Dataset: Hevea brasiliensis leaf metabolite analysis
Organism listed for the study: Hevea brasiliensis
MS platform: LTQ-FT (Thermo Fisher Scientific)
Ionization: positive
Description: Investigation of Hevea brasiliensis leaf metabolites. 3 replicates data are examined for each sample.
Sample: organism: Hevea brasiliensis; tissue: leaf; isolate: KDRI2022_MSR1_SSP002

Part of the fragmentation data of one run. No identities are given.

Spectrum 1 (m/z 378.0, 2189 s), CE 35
309.9(1000)

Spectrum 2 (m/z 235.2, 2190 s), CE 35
86.1(1000)

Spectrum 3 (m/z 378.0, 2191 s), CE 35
309.9(1000)

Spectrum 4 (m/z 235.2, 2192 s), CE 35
86.1(1000)

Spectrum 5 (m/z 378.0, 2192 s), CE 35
309.9(1000)

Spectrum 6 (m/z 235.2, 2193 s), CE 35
86.1(1000)

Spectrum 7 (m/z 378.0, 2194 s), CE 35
310.0(1000)

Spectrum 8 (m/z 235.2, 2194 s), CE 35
86.1(1000)

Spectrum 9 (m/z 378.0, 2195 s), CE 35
310.0(1000)

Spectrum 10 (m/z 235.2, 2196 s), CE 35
86.1(1000)

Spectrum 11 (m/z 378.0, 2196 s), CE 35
310.0(1000)

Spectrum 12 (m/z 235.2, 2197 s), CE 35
86.1(1000)

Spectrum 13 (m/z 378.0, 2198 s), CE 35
310.0(1000)

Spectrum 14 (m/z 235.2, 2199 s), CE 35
86.1(1000)

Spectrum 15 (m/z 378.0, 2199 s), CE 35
310.0(1000)

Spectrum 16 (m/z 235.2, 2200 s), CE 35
86.1(1000)

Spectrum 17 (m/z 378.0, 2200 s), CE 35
309.9(1000)

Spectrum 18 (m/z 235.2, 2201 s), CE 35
86.1(1000)

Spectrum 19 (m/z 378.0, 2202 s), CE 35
310.0(1000)

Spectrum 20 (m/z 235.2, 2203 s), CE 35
86.1(1000)

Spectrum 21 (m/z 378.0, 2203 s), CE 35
310.0(1000)

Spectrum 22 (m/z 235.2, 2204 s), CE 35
86.1(1000)

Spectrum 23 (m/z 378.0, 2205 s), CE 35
310.0(1000)

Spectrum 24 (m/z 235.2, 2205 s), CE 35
86.1(1000)

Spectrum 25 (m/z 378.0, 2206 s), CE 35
310.0(1000)

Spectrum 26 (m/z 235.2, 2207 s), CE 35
86.1(1000)

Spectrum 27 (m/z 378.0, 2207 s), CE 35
310.0(1000)

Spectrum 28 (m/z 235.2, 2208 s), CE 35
86.1(1000)

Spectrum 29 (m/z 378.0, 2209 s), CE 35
309.9(1000)

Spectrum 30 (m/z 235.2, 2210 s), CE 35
86.1(1000)
